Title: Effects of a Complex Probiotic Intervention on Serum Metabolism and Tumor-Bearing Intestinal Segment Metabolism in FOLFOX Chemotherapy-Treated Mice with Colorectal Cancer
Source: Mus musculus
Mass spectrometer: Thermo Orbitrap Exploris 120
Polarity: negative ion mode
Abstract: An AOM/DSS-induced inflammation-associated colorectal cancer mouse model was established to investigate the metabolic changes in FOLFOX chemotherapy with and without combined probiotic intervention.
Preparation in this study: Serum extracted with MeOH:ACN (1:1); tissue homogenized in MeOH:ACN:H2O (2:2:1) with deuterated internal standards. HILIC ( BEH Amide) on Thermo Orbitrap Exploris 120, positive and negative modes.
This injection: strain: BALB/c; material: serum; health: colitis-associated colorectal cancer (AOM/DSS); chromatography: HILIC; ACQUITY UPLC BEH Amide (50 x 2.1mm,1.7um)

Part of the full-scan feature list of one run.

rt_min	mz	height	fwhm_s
1.72	229.011	2.3e5	10
1.72	171.056	2.3e5	7
1.72	822.560	2.3e5	5
1.72	380.173	2.1e5	3
1.72	193.038	2.0e5	3
1.72	833.456	1.8e5	3
1.72	82.393	1.8e5	3
1.72	79.957	1.6e5	5
1.72	659.054	1.5e5	36
1.72	337.118	1.4e5	4
1.74	285.206	1.6e6	4
1.74	82.170	1.5e6	6
1.74	228.027	1.4e6	5
1.74	298.069	1.2e6	11
1.74	373.149	1.0e6	3
1.74	163.060	8.9e5	4
1.74	227.043	8.3e5	8
1.74	119.946	8.1e5	4
1.74	823.521	7.7e5	5
1.74	122.975	7.2e5	10
1.74	883.617	6.6e5	5
1.74	871.423	6.5e5	3
1.74	82.282	6.3e5	5
1.74	185.021	6.0e5	12
1.74	279.134	5.8e5	3
1.74	617.270	5.5e5	6
1.74	157.061	4.7e5	5
1.74	809.452	4.5e5	4
1.74	200.032	4.5e5	9
1.74	869.423	4.3e5	4
1.74	715.572	3.8e5	4
1.74	395.099	3.7e5	3
1.74	276.075	3.7e5	3
1.74	309.206	3.0e5	13
1.74	229.040	3.0e5	10
1.74	116.035	2.9e5	24
1.74	781.479	2.9e5	5
1.74	520.245	2.7e5	13
1.74	198.017	2.6e5	7
1.74	244.082	2.3e5	11
1.74	901.544	2.3e5	7
1.74	212.001	1.9e5	8
1.74	88.388	1.6e5	4
1.74	184.385	1.6e5	3
1.74	799.447	1.5e5	3
1.75	87.008	1.6e6	3
1.75	787.594	1.4e6	4
1.75	112.985	9.6e5	17
1.75	84.951	6.5e5	5
1.75	275.103	5.6e5	3
1.75	81.724	5.5e5	5
1.75	123.902	5.2e5	17
1.75	793.478	5.1e5	5
1.75	75.008	5.1e5	19
1.75	586.364	4.9e5	3
1.75	154.947	4.2e5	11
1.75	240.035	3.8e5	11
1.75	283.067	3.8e5	18
1.75	861.546	3.8e5	5
1.75	869.671	3.5e5	8
1.75	335.100	3.3e5	3
1.75	115.003	3.0e5	7
1.75	163.039	2.9e5	7
1.75	251.095	2.5e5	12
1.75	398.103	2.3e5	5
1.75	843.658	2.2e5	5
1.75	815.627	2.2e5	3
1.75	145.050	1.8e5	14
1.75	595.382	1.8e5	4
1.75	407.201	1.6e5	4
1.76	762.539	1.6e6	7
1.76	871.687	1.3e6	9
1.76	116.928	9.8e5	15
1.76	775.593	9.1e5	5
1.76	415.159	8.5e5	3
1.76	822.510	7.4e5	6
1.76	216.024	6.9e5	3
1.76	838.482	6.4e5	5
1.76	685.524	5.5e5	6
1.76	116.972	3.9e5	9
1.76	405.203	3.7e5	6
1.76	605.298	3.6e5	3
1.76	577.299	3.2e5	4
1.76	689.550	3.0e5	6
1.76	80.391	2.8e5	7
1.76	329.151	2.6e5	12
1.76	187.018	2.5e5	11
1.76	833.574	2.4e5	3
1.76	295.227	2.3e5	11
1.76	162.982	1.9e5	9
1.76	299.185	1.6e5	4
1.76	283.255	1.5e5	8
1.76	817.529	1.4e5	5
1.77	214.027	1.5e6	3
1.77	182.075	1.5e6	3
1.77	134.061	1.3e6	3
1.77	219.058	1.2e6	3
1.77	369.227	7.8e5	5
1.77	129.055	5.7e5	18
1.77	236.009	5.3e5	3
